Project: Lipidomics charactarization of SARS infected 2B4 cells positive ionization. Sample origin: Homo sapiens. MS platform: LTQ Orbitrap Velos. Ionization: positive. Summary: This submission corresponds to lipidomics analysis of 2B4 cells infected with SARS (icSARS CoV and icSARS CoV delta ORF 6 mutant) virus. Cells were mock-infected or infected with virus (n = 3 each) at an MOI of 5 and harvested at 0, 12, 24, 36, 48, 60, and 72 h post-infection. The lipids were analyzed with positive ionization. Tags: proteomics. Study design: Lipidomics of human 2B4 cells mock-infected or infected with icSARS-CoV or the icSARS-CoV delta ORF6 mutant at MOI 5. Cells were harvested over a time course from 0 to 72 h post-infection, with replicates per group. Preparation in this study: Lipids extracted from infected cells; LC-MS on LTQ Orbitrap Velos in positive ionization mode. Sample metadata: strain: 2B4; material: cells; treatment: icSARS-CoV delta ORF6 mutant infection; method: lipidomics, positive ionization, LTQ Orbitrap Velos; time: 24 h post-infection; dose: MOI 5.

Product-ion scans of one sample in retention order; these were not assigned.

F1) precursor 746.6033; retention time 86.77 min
1) 184.019 845
2) 269.743 20
3) 362.269 47
4) 463.283 48
5) 605.582 1000
6) 606.640 30
7) 623.896 27
8) 649.616 26
9) 703.578 180
10) 704.580 56
11) 728.110 39
12) 729.303 73

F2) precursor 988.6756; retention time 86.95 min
1) 513.513 99
2) 603.656 265
3) 640.592 120
4) 687.781 498
5) 688.697 109
6) 689.826 727
7) 715.786 121
8) 734.949 171
9) 852.712 216
10) 857.696 192
11) 903.730 1000
12) 906.756 214
13) 970.577 245
14) 976.948 116

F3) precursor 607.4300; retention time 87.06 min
1) 248.288 83
2) 265.291 286
3) 266.254 252
4) 267.290 295
5) 268.287 142
6) 279.351 62
7) 321.361 91
8) 322.365 179
9) 495.330 117
10) 532.575 87
11) 533.649 48
12) 551.313 1000
13) 589.493 65
14) 598.646 180

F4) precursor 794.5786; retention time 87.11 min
1) 184.052 671
2) 457.263 170
3) 459.467 138
4) 493.675 89
5) 495.473 90
6) 521.631 659
7) 523.575 1000
8) 535.542 202
9) 537.456 119
10) 549.668 409
11) 577.654 139
12) 653.640 888
13) 735.640 388
14) 777.759 406

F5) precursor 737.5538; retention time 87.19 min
1) 263.204 1000
2) 475.226 166
3) 476.560 86
4) 519.417 159
5) 591.547 174
6) 597.843 93
7) 601.728 198
8) 612.507 97
9) 625.471 91
10) 639.659 194
11) 663.407 92
12) 677.675 141
13) 719.826 218
14) 720.506 95

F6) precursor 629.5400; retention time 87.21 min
1) 159.035 27
2) 163.046 33
3) 189.163 28
4) 267.259 41
5) 269.196 29
6) 271.274 104
7) 289.270 77
8) 341.284 1000
9) 342.273 394
10) 343.357 228
11) 345.281 219
12) 346.312 29
13) 555.588 39
14) 612.628 35

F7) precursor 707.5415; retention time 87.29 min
1) 184.053 1000
2) 185.051 243
3) 186.093 57
4) 365.007 50
5) 483.292 82
6) 501.470 49
7) 561.550 81
8) 580.307 57
9) 581.373 143
10) 583.662 98
11) 592.394 168
12) 606.572 61
13) 647.494 81
14) 689.659 113

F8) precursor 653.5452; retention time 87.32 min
1) 157.117 187
2) 171.183 237
3) 185.102 204
4) 199.172 231
5) 201.160 271
6) 213.261 194
7) 263.113 192
8) 313.231 209
9) 341.388 1000
10) 342.391 287
11) 367.361 559
12) 369.335 750
13) 635.668 427
14) 636.530 638

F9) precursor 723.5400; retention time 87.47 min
1) 249.145 115
2) 326.389 76
3) 354.225 43
4) 359.388 74
5) 364.219 115
6) 365.272 46
7) 577.721 116
8) 597.190 169
9) 599.530 1000
10) 600.585 125
11) 625.587 128
12) 664.611 206
13) 705.722 75
14) 706.634 330

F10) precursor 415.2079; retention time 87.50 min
1) 119.063 1000
2) 127.068 82
3) 132.998 28
4) 247.036 35
5) 277.087 71
6) 279.095 20
7) 295.116 295
8) 397.252 116

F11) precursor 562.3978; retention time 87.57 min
1) 173.063 251
2) 255.274 191
3) 265.166 137
4) 268.333 220
5) 283.307 226
6) 295.840 221
7) 305.256 183
8) 502.134 174
9) 509.168 143
10) 527.443 136
11) 530.320 147
12) 544.452 952
13) 545.346 1000
14) 545.995 238

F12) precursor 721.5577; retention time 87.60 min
1) 184.081 635
2) 185.050 208
3) 469.227 56
4) 493.373 60
5) 575.345 75
6) 580.698 66
7) 581.620 62
8) 595.363 1000
9) 596.509 83
10) 597.635 151
11) 606.452 797
12) 661.710 82
13) 703.707 186
14) 704.542 287

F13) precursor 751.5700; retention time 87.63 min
1) 233.094 178
2) 361.295 236
3) 362.256 229
4) 364.302 1000
5) 365.218 647
6) 387.686 318
7) 388.390 410
8) 390.312 291
9) 391.303 785
10) 393.396 176
11) 610.582 192
12) 627.652 529
13) 708.684 212
14) 733.686 825

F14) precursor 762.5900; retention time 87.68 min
1) 184.023 1000
2) 185.067 171
3) 186.110 122
4) 311.333 26
5) 378.324 43
6) 439.698 25
7) 497.391 39
8) 577.588 306
9) 621.758 39
10) 640.571 35
11) 702.764 35
12) 719.591 48
13) 744.525 76
14) 745.703 26

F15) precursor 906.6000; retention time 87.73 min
1) 605.622 1000
2) 606.701 235
3) 607.674 875
4) 623.548 183
5) 626.692 155
6) 633.617 204
7) 635.692 124
8) 646.794 190
9) 663.719 103
10) 668.911 107
11) 747.588 98
12) 782.558 106
13) 821.551 876
14) 853.753 102

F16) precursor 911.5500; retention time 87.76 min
1) 282.974 292
2) 284.075 28
3) 286.930 23
4) 627.527 33
5) 629.664 186
6) 649.584 36
7) 650.560 76
8) 651.562 1000
9) 669.535 39

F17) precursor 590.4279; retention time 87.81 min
1) 238.065 40
2) 287.106 29
3) 323.262 33
4) 387.419 21
5) 530.703 36
6) 572.634 91
7) 573.466 1000
8) 574.652 32
9) 579.122 36

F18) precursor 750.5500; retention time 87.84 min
1) 359.353 91
2) 361.367 218
3) 364.261 1000
4) 365.356 123
5) 386.236 62
6) 387.334 701
7) 390.310 895
8) 392.243 358
9) 609.642 485
10) 626.538 156
11) 707.615 99
12) 732.668 427
13) 733.551 84
14) 750.551 124

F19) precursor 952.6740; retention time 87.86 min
1) 339.422 114
2) 603.685 111
3) 605.624 350
4) 606.665 231
5) 607.702 331
6) 651.497 292
7) 652.616 179
8) 653.674 257
9) 667.765 210
10) 692.611 161
11) 867.714 1000
12) 909.122 138
13) 935.949 499
14) 943.777 152

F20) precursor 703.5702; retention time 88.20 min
1) 184.013 1000
2) 221.118 32
3) 340.422 20
4) 364.313 137
5) 365.240 118
6) 463.220 25
7) 541.488 23
8) 605.406 47
9) 673.675 28
10) 685.615 207
11) 686.516 81
12) 695.274 61

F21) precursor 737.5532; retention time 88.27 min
1) 245.273 120
2) 263.297 1000
3) 349.177 95
4) 457.395 103
5) 475.311 234
6) 565.506 94
7) 608.519 98
8) 620.183 129
9) 625.672 221
10) 636.270 102
11) 639.420 98
12) 640.652 149
13) 720.569 139
14) 728.742 124

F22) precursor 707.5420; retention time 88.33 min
1) 183.966 1000
2) 185.069 188
3) 237.181 49
4) 291.141 44
5) 328.344 43
6) 393.940 75
7) 507.267 79
8) 513.289 54
9) 566.460 49
10) 592.423 73
11) 663.316 88
12) 664.188 45
13) 689.701 156
14) 690.576 45

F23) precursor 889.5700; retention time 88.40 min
1) 283.010 532
2) 284.034 306
3) 505.303 463
4) 589.687 203
5) 590.604 320
6) 604.700 202
7) 605.497 181
8) 607.705 214
9) 628.698 231
10) 629.676 1000
11) 758.651 605
12) 802.817 170
13) 804.350 296
14) 871.604 307

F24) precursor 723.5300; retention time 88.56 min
1) 240.726 72
2) 249.249 130
3) 309.235 67
4) 359.358 99
5) 364.370 420
6) 577.380 73
7) 578.127 65
8) 599.576 1000
9) 608.575 147
10) 625.701 158
11) 663.534 148
12) 664.339 67
13) 681.943 66
14) 706.505 270

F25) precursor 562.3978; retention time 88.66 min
1) 255.241 224
2) 279.239 234
3) 283.117 305
4) 310.687 191
5) 341.006 471
6) 361.046 221
7) 400.353 216
8) 427.351 382
9) 433.510 279
10) 499.276 189
11) 502.591 342
12) 527.497 228
13) 544.469 1000
14) 545.300 688

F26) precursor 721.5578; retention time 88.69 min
1) 184.105 642
2) 185.089 278
3) 411.108 81
4) 580.548 199
5) 595.298 1000
6) 596.390 82
7) 597.630 122
8) 606.469 750
9) 623.646 64
10) 661.572 406
11) 662.557 90
12) 677.469 74
13) 687.638 80
14) 704.490 472

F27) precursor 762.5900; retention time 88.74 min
1) 184.006 1000
2) 185.107 311
3) 186.122 66
4) 378.376 67
5) 577.587 414
6) 621.626 86
7) 622.741 31
8) 661.927 25
9) 719.670 55
10) 743.113 25
11) 744.664 57

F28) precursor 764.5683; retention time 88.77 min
1) 184.090 241
2) 378.355 87
3) 493.533 280
4) 521.578 86
5) 559.634 60
6) 577.604 77
7) 579.446 72
8) 589.609 64
9) 623.666 1000
10) 677.686 77
11) 705.573 122
12) 721.733 70
13) 746.709 139
14) 747.533 95

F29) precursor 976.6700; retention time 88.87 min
1) 653.963 335
2) 656.747 348
3) 657.594 883
4) 677.586 433
5) 690.564 362
6) 691.517 623
7) 702.869 498
8) 840.626 619
9) 845.632 906
10) 859.634 874
11) 891.822 1000
12) 934.863 580
13) 958.540 317
14) 959.961 868

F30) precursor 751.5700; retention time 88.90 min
1) 277.340 365
2) 361.316 172
3) 364.332 930
4) 365.292 1000
5) 390.316 654
6) 391.238 370
7) 392.362 178
8) 414.878 214
9) 511.275 178
10) 610.563 255
11) 627.522 253
12) 708.563 268
13) 733.701 816
14) 736.261 151

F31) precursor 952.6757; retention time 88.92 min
1) 369.360 384
2) 528.406 200
3) 577.638 633
4) 603.589 392
5) 605.607 879
6) 607.473 200
7) 631.654 249
8) 636.772 327
9) 651.602 722
10) 652.928 193
11) 867.794 506
12) 893.693 373
13) 917.983 219
14) 935.922 1000

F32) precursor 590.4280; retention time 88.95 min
1) 255.316 47
2) 256.235 65
3) 265.274 36
4) 379.369 53
5) 447.363 50
6) 477.272 34
7) 488.514 42
8) 499.690 36
9) 571.555 84
10) 572.724 234
11) 573.463 1000
12) 574.230 31
13) 575.336 50
14) 581.902 38

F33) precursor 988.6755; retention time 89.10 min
1) 603.632 118
2) 605.774 111
3) 655.936 117
4) 687.679 274
5) 689.706 1000
6) 706.114 111
7) 809.034 93
8) 850.770 173
9) 857.763 163
10) 866.602 113
11) 903.678 469
12) 911.936 124
13) 969.844 120
14) 972.106 211

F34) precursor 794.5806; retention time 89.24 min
1) 183.979 872
2) 457.223 121
3) 459.319 141
4) 495.509 184
5) 521.525 278
6) 523.553 865
7) 535.549 302
8) 537.570 202
9) 549.519 504
10) 551.468 126
11) 653.625 1000
12) 735.526 464
13) 776.147 141
14) 777.072 154

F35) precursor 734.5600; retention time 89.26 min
1) 184.023 1000
2) 184.950 73
3) 478.404 27
4) 520.504 36
5) 595.249 23
6) 609.319 27
7) 649.455 29
8) 716.503 82
9) 717.791 41

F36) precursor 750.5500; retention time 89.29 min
1) 359.334 114
2) 361.328 322
3) 364.255 1000
4) 365.390 53
5) 386.332 83
6) 387.377 606
7) 390.344 876
8) 392.331 283
9) 465.470 44
10) 493.471 45
11) 609.603 332
12) 626.743 80
13) 707.607 82
14) 732.742 722

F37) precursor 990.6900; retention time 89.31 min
1) 577.668 165
2) 605.816 302
3) 606.624 192
4) 689.860 281
5) 691.670 325
6) 692.565 95
7) 709.838 185
8) 717.881 448
9) 754.830 119
10) 859.569 1000
11) 905.523 469
12) 930.711 194
13) 955.716 139
14) 973.887 225

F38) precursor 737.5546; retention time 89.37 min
1) 184.066 69
2) 263.178 1000
3) 350.325 102
4) 475.410 140
5) 491.371 88
6) 541.532 89
7) 608.824 120
8) 613.710 99
9) 663.447 228
10) 681.544 134
11) 719.890 152
12) 722.266 75
13) 723.184 104
14) 728.974 89

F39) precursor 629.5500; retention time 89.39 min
1) 145.103 33
2) 159.181 32
3) 163.190 30
4) 175.131 35
5) 267.269 49
6) 271.216 81
7) 289.214 88
8) 327.285 45
9) 341.298 1000
10) 342.314 477
11) 343.329 247
12) 345.287 250
13) 555.574 56
14) 611.503 46

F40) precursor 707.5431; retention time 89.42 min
1) 184.094 1000
2) 185.129 90
3) 186.008 44
4) 283.258 37
5) 457.273 65
6) 469.411 75
7) 561.577 59
8) 580.347 39
9) 581.616 165
10) 587.773 40
11) 592.444 67
12) 595.443 36
13) 689.528 140
14) 690.333 54

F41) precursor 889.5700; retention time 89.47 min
1) 235.984 305
2) 282.996 859
3) 283.955 302
4) 285.045 414
5) 345.281 324
6) 487.382 521
7) 505.289 1000
8) 590.778 398
9) 603.610 326
10) 607.664 627
11) 628.967 513
12) 629.590 733
13) 758.739 749
14) 804.670 409

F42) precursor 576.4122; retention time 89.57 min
1) 237.140 304
2) 247.267 365
3) 250.247 362
4) 265.276 412
5) 340.402 461
6) 446.405 381
7) 475.382 422
8) 483.973 364
9) 495.252 323
10) 516.845 276
11) 519.372 446
12) 532.343 262
13) 558.668 692
14) 559.468 1000

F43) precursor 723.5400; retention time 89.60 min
1) 249.305 104
2) 360.296 54
3) 364.389 52
4) 365.332 113
5) 386.883 48
6) 577.752 97
7) 597.501 75
8) 599.637 1000
9) 600.587 188
10) 625.530 104
11) 664.629 74
12) 681.716 46
13) 705.659 98
14) 706.655 133

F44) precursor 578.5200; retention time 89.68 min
1) 133.128 150
2) 237.254 137
3) 239.162 717
4) 240.251 390
5) 248.239 274
6) 265.309 665
7) 266.314 1000
8) 321.288 557
9) 322.365 194
10) 453.457 199
11) 477.306 162
12) 504.442 243
13) 560.609 222
14) 561.532 386

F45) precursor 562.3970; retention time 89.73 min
1) 135.077 207
2) 198.234 91
3) 250.259 74
4) 266.119 153
5) 280.090 276
6) 307.194 81
7) 330.170 91
8) 339.278 78
9) 394.316 178
10) 475.270 163
11) 483.693 118
12) 506.282 182
13) 544.549 1000
14) 545.543 765

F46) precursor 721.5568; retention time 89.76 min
1) 184.071 489
2) 185.033 133
3) 283.230 97
4) 463.432 87
5) 469.174 85
6) 479.714 118
7) 595.455 1000
8) 596.501 141
9) 597.718 386
10) 606.434 653
11) 661.581 222
12) 677.689 123
13) 704.181 451
14) 710.253 140

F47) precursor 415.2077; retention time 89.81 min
1) 119.060 1000
2) 127.046 58
3) 133.105 65
4) 235.229 22
5) 247.065 49
6) 259.096 40
7) 277.116 117
8) 279.118 66
9) 295.103 244
10) 397.288 71

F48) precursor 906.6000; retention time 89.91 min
1) 287.083 161
2) 523.762 107
3) 577.659 194
4) 579.585 103
5) 605.635 1000
6) 606.478 104
7) 607.553 485
8) 624.865 107
9) 633.771 406
10) 646.603 213
11) 661.559 207
12) 747.256 103
13) 821.633 887
14) 889.818 268

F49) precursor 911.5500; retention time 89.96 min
1) 265.003 30
2) 282.973 304
3) 626.712 22
4) 627.487 46
5) 629.539 175
6) 649.479 48
7) 650.586 68
8) 651.535 1000
9) 652.638 35
10) 669.668 43

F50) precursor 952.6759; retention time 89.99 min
1) 313.381 232
2) 538.546 191
3) 599.665 280
4) 605.594 311
5) 653.638 664
6) 671.627 181
7) 698.348 203
8) 759.439 301
9) 820.499 188
10) 821.606 555
11) 867.609 1000
12) 910.437 268
13) 934.908 195
14) 935.833 827

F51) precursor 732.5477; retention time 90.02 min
1) 184.018 1000
2) 184.896 49
3) 392.368 43
4) 427.368 27
5) 496.561 27
6) 591.664 94
7) 635.365 20
8) 688.544 22
9) 689.505 32
10) 697.508 25
11) 714.835 51
12) 715.585 195

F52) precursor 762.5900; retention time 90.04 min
1) 183.987 1000
2) 185.007 232
3) 186.094 100
4) 375.126 35
5) 417.507 35
6) 499.162 36
7) 577.561 456
8) 607.582 40
9) 639.738 49
10) 702.536 50
11) 703.564 51
12) 718.685 38
13) 719.742 59
14) 744.536 51
